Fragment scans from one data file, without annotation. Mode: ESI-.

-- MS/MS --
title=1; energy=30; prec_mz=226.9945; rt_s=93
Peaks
- 57.033 | 20
- 71.012 | 19
- 96.862 | 19
- 99.006 | 67
- 111.006 | 55
- 112.985 | 100
- 129.017 | 22
- 130.980 | 39
- 158.976 | 31
- 173.006 | 23

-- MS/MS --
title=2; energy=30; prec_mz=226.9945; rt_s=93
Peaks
- 71.012 | 16
- 83.011 | 15
- 85.027 | 19
- 99.006 | 61
- 111.006 | 46
- 112.985 | 100
- 129.016 | 19
- 130.980 | 39
- 158.975 | 34
- 173.006 | 18

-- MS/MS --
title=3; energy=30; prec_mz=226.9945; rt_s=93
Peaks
- 71.012 | 18
- 85.027 | 18
- 99.006 | 53
- 111.006 | 41
- 112.985 | 100
- 129.017 | 21
- 130.980 | 21
- 173.006 | 23

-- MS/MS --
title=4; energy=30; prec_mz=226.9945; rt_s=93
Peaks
- 85.027 | 19
- 96.862 | 32
- 99.005 | 37
- 111.006 | 47
- 112.985 | 100
- 130.981 | 31
- 158.975 | 27

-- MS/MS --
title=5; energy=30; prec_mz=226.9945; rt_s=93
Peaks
- 96.862 | 25
- 99.006 | 71
- 111.006 | 40
- 112.985 | 91
- 130.981 | 100
- 158.976 | 94

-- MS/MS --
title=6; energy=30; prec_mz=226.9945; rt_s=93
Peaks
- 96.861 | 45
- 99.006 | 72
- 111.006 | 66
- 112.985 | 100
- 130.981 | 73
- 158.975 | 47

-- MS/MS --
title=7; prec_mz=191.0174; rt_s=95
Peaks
- 173.042 | 1
- 177.037 | 14
- 178.040 | 1
- 187.022 | 1
- 191.018 | 100

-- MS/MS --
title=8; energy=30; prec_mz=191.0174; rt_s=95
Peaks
- 57.033 | 3
- 85.027 | 27
- 87.006 | 30
- 102.946 | 16
- 111.006 | 100
- 129.016 | 5
- 146.935 | 4
- 159.027 | 7
- 162.890 | 6
- 191.018 | 8

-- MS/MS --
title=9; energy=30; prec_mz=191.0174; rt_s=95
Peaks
- 57.033 | 3
- 85.027 | 24
- 87.006 | 28
- 102.946 | 18
- 111.006 | 100
- 129.016 | 5
- 146.896 | 3
- 146.936 | 5
- 162.891 | 3
- 191.017 | 9

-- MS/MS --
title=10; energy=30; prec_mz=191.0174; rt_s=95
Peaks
- 57.033 | 4
- 85.027 | 23
- 87.006 | 32
- 102.946 | 24
- 111.006 | 100
- 129.016 | 5
- 146.895 | 5
- 146.935 | 6
- 162.890 | 5
- 191.017 | 9

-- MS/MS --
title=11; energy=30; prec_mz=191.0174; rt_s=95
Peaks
- 57.032 | 5
- 85.027 | 26
- 87.006 | 33
- 102.946 | 23
- 111.006 | 100
- 129.016 | 5
- 146.895 | 6
- 146.935 | 5
- 162.890 | 8
- 191.017 | 10

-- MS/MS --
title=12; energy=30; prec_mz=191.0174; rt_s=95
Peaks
- 85.027 | 23
- 87.006 | 34
- 87.923 | 4
- 102.946 | 38
- 111.006 | 100
- 129.016 | 5
- 146.896 | 6
- 146.936 | 10
- 162.891 | 8
- 191.017 | 9

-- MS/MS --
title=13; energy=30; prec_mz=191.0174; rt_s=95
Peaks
- 85.027 | 37
- 87.006 | 35
- 96.860 | 10
- 102.946 | 36
- 111.006 | 100
- 112.985 | 6
- 146.896 | 7
- 146.935 | 8
- 162.890 | 11
- 191.017 | 9

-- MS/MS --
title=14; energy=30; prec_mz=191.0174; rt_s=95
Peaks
- 85.027 | 22
- 87.006 | 31
- 87.923 | 6
- 102.946 | 51
- 111.006 | 100
- 129.016 | 5
- 146.896 | 9
- 146.936 | 12
- 162.890 | 11
- 191.017 | 8

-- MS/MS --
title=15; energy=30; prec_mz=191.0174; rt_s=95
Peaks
- 85.027 | 25
- 87.006 | 38
- 87.923 | 9
- 102.946 | 85
- 111.006 | 100
- 129.016 | 7
- 146.895 | 11
- 146.936 | 16
- 162.891 | 16
- 191.017 | 11

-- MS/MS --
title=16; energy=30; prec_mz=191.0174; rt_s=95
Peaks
- 85.027 | 28
- 87.006 | 37
- 87.923 | 6
- 102.946 | 64
- 111.006 | 100
- 129.017 | 4
- 146.895 | 10
- 146.935 | 16
- 162.890 | 16
- 191.017 | 7

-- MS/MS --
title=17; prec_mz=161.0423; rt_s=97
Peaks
- 161.042 | 100

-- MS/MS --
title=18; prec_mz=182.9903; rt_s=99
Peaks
- 173.042 | 7
- 177.037 | 73
- 178.040 | 5
- 182.990 | 100

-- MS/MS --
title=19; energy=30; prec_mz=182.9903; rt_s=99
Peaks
- 67.017 | 27
- 83.011 | 54
- 95.011 | 100
- 111.006 | 93
- 139.001 | 21

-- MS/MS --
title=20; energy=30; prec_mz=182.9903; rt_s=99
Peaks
- 67.017 | 24
- 83.011 | 49
- 95.011 | 96
- 96.861 | 16
- 111.006 | 100
- 139.000 | 15

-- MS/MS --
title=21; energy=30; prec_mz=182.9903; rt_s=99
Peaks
- 67.017 | 29
- 83.011 | 52
- 95.011 | 86
- 111.006 | 100
- 139.000 | 16

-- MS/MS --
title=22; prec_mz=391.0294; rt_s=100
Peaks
- 315.071 | 33
- 316.075 | 4
- 391.030 | 100

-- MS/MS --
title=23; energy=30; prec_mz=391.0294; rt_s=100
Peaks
- 275.019 | 27
- 300.996 | 49
- 391.028 | 100

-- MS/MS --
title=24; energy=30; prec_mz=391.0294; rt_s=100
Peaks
- 72.622 | 84
- 96.863 | 100
- 391.029 | 97

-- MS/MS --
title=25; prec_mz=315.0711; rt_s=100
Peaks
- 315.071 | 100

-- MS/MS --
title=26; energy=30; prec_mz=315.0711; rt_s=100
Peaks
- 96.858 | 33
- 108.019 | 31
- 152.009 | 82
- 153.017 | 41
- 315.070 | 100

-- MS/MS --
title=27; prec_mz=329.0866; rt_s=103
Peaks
- 329.087 | 100

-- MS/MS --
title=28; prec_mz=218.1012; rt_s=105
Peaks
- 218.101 | 100

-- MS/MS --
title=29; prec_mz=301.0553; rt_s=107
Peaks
- 301.055 | 100

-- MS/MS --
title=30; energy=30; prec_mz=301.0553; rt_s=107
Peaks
- 125.021 | 30
- 168.003 | 45
- 169.011 | 63
- 301.054 | 100

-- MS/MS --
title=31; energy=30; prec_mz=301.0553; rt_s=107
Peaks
- 125.020 | 37
- 168.003 | 42
- 301.055 | 100

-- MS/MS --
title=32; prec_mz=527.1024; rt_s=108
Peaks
- 301.055 | 100
- 302.058 | 10
- 303.063 | 1
- 313.092 | 6
- 355.123 | 13
- 356.126 | 2
- 527.103 | 97

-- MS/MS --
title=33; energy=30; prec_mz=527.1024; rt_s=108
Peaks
- 202.025 | 100
- 230.018 | 54
- 353.084 | 74
- 527.101 | 76

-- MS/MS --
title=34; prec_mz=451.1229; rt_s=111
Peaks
- 283.044 | 26
- 284.047 | 3
- 451.123 | 100

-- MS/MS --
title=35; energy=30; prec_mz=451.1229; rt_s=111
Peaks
- 289.070 | 100

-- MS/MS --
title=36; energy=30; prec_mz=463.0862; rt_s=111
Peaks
- 72.874 | 73
- 96.862 | 100

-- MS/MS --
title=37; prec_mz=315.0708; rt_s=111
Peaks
- 315.071 | 100

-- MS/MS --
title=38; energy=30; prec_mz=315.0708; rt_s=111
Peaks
- 96.857 | 42
- 96.864 | 24
- 109.027 | 62
- 153.017 | 85
- 153.054 | 32
- 315.069 | 100

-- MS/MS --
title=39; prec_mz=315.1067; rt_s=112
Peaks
- 315.107 | 100

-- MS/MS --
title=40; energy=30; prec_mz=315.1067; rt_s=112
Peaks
- 96.862 | 100
- 153.016 | 58
- 153.053 | 83

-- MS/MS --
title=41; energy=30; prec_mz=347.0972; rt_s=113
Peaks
- 124.013 | 8
- 139.037 | 100
- 161.042 | 4
- 301.092 | 9

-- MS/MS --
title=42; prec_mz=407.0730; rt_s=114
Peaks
- 407.073 | 100

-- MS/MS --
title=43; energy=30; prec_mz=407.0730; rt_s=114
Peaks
- 123.042 | 100
- 165.053 | 43

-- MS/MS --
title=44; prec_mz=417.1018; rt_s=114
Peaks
- 123.042 | 10
- 165.052 | 5
- 327.107 | 58
- 328.110 | 7
- 329.112 | 1
- 371.097 | 100
- 372.100 | 14
- 417.102 | 20

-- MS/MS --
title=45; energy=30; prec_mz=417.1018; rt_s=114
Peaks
- 123.042 | 100
- 165.053 | 45

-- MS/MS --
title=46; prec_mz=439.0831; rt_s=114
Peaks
- 123.042 | 10
- 165.052 | 5
- 327.107 | 58
- 328.110 | 7
- 329.112 | 1
- 371.098 | 100
- 372.100 | 14
- 417.102 | 20
- 418.103 | 3
- 439.083 | 6

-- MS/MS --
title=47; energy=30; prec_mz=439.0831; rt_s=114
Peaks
- 96.859 | 46
- 123.042 | 59
- 165.053 | 100

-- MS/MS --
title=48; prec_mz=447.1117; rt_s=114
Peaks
- 165.052 | 5
- 353.043 | 7
- 369.080 | 5
- 371.098 | 100
- 372.100 | 14
- 417.102 | 20
- 418.103 | 3
- 439.083 | 6
- 447.112 | 5

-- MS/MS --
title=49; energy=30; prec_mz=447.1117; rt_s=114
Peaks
- 72.711 | 97
- 96.863 | 100

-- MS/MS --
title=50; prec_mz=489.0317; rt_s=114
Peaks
- 487.032 | 3
- 489.032 | 100

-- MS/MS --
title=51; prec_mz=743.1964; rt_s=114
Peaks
- 743.197 | 100

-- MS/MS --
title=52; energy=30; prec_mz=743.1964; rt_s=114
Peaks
- 72.431 | 80
- 96.860 | 100

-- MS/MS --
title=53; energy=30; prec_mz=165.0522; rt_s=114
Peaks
- 75.006 | 32
- 96.858 | 31
- 96.966 | 34
- 121.063 | 16
- 123.042 | 100
- 165.053 | 40

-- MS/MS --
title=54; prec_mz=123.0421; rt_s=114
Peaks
- 123.042 | 100

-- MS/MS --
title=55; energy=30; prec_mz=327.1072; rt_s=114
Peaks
- 59.012 | 3
- 81.032 | 3
- 96.860 | 6
- 123.042 | 100
- 147.043 | 4
- 165.053 | 52
- 189.053 | 5

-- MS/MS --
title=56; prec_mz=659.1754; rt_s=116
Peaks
- 659.176 | 100

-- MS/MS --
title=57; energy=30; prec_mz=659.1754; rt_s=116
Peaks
- 72.804 | 53
- 96.859 | 100

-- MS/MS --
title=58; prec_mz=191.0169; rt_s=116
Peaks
- 191.017 | 100

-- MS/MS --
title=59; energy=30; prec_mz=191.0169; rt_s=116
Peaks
- 57.033 | 3
- 85.027 | 29
- 87.006 | 33
- 93.032 | 3
- 96.861 | 5
- 102.946 | 10
- 111.006 | 100
- 129.016 | 4
- 146.936 | 2
- 191.018 | 9

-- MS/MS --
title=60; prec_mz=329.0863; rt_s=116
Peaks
- 191.017 | 10
- 329.086 | 100

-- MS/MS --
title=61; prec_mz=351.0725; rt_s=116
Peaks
- 191.017 | 21
- 191.052 | 3
- 192.020 | 1
- 351.073 | 100

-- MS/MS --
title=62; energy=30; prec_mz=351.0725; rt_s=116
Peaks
- 96.860 | 11
- 133.026 | 100
- 173.043 | 11
- 177.017 | 45

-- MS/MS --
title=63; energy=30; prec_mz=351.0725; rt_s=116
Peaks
- 96.860 | 20
- 133.027 | 100
- 177.016 | 54

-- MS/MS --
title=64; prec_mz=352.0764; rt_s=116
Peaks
- 191.017 | 100
- 192.020 | 5
- 352.077 | 64

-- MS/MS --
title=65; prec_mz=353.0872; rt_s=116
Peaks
- 191.017 | 3
- 329.086 | 27
- 330.088 | 3
- 351.073 | 12
- 353.087 | 100

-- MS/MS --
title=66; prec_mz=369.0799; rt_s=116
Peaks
- 191.017 | 3
- 351.073 | 12
- 352.077 | 2
- 353.087 | 100
- 354.089 | 17
- 355.089 | 2

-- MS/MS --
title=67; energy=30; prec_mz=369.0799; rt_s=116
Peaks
- 133.027 | 100
- 195.028 | 49

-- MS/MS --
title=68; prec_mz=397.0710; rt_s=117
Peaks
- 329.086 | 100
- 330.089 | 12
- 331.090 | 2
- 397.071 | 1

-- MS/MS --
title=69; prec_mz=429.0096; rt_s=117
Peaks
- 329.086 | 100
- 330.089 | 11
- 331.090 | 2
- 397.071 | 1
- 429.010 | 2

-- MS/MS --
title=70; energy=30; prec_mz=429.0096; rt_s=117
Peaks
- 116.925 | 100
- 429.011 | 52

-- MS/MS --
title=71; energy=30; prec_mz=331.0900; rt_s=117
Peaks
- 96.860 | 100
- 123.042 | 87
- 169.011 | 37
- 331.093 | 83

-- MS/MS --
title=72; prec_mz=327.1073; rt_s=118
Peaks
- 327.108 | 100

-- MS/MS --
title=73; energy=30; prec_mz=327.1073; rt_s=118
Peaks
- 123.042 | 41
- 165.052 | 100

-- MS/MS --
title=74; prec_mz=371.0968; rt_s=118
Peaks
- 371.097 | 100

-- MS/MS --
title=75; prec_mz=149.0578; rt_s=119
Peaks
- 149.058 | 100

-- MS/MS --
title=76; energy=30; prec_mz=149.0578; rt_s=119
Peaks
- 107.047 | 100
- 149.058 | 35

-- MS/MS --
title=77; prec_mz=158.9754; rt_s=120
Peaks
- 158.975 | 100

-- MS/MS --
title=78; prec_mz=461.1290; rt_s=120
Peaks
- 461.129 | 100

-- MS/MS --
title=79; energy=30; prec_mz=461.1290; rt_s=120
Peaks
- 108.019 | 31
- 152.009 | 100
- 461.129 | 76

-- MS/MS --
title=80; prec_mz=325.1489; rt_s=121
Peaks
- 297.060 | 21
- 298.064 | 4
- 301.055 | 18
- 303.050 | 5
- 325.149 | 100

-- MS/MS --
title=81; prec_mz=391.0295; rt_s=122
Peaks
- 297.060 | 1
- 301.055 | 1
- 325.149 | 6
- 326.152 | 1
- 391.030 | 100

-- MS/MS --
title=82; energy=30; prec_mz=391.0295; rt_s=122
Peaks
- 391.029 | 100

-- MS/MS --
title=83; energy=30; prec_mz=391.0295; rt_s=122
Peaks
- 391.025 | 100

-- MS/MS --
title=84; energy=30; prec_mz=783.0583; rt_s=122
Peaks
- 72.832 | 76
- 96.859 | 100

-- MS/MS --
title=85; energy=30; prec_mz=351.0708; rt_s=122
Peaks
- 73.049 | 29
- 96.858 | 38
- 133.026 | 100
- 177.016 | 39

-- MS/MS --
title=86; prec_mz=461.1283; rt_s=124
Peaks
- 461.129 | 100

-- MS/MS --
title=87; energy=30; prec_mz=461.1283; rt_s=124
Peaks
- 72.652 | 47
- 96.857 | 73
- 123.042 | 76
- 461.127 | 100

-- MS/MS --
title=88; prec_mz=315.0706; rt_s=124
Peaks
- 285.060 | 100
- 286.063 | 10
- 287.066 | 2
- 315.071 | 28

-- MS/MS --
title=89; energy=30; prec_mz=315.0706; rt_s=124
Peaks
- 109.027 | 100
- 153.016 | 96
- 315.071 | 48

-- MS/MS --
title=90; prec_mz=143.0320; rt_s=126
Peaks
- 143.032 | 100

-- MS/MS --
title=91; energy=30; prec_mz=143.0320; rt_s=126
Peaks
- 143.022 | 100

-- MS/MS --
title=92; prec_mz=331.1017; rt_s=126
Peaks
- 285.096 | 4
- 327.108 | 1
- 331.102 | 100

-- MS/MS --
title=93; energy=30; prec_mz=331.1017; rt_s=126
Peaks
- 123.042 | 100

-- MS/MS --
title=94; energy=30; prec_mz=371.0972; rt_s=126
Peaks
- 165.053 | 100
- 371.096 | 88

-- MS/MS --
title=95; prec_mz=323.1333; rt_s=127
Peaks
- 323.133 | 100

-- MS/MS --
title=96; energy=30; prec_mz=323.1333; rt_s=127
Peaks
- 59.012 | 46
- 71.011 | 30
- 89.022 | 29
- 101.021 | 27
- 113.022 | 12
- 323.132 | 100

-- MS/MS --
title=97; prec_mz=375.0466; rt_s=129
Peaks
- 339.070 | 37
- 340.074 | 5
- 359.133 | 37
- 360.135 | 6
- 375.047 | 100

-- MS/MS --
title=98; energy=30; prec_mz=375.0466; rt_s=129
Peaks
- 339.070 | 100

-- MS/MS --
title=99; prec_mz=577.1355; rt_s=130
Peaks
- 285.060 | 1
- 315.071 | 1
- 575.118 | 2
- 577.136 | 100

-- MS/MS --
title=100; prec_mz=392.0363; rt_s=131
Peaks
- 392.037 | 100

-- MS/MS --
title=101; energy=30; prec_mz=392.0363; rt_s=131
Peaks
- 72.385 | 71
- 96.859 | 100
- 392.038 | 73

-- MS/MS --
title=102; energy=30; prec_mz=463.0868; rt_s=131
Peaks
- 175.021 | 100

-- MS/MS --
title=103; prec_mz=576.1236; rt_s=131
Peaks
- 392.037 | 38
- 393.037 | 3
- 463.087 | 100
- 464.090 | 16
- 465.091 | 3
- 576.125 | 12

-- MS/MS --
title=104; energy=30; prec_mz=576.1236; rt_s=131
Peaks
- 72.599 | 67
- 96.860 | 100

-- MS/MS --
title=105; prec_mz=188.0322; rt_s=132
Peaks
- 188.032 | 100

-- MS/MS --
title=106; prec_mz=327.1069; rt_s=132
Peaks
- 327.107 | 100

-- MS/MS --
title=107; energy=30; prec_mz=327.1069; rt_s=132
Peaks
- 96.859 | 22
- 165.052 | 100
- 327.107 | 6

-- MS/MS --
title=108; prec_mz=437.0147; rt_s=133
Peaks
- 437.015 | 100

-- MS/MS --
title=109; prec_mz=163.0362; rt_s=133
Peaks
- 161.042 | 7
- 163.036 | 100

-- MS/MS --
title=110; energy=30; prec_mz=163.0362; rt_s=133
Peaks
- 118.990 | 5
- 119.047 | 100
- 163.037 | 16

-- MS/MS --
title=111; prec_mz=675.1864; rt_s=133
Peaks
- 675.187 | 100

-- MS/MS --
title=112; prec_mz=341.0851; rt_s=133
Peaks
- 341.085 | 100

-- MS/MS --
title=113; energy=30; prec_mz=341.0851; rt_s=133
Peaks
- 96.856 | 17
- 96.863 | 37
- 121.027 | 24
- 159.027 | 100
- 181.047 | 22

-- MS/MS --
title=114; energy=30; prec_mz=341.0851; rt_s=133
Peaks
- 121.026 | 40
- 159.027 | 100
- 179.032 | 27

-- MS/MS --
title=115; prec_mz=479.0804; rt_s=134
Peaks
- 479.081 | 100

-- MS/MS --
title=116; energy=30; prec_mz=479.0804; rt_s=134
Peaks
- 72.779 | 60
- 96.861 | 100

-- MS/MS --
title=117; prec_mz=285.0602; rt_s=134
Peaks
- 285.060 | 100

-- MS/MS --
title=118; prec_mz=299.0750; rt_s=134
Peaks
- 299.076 | 100
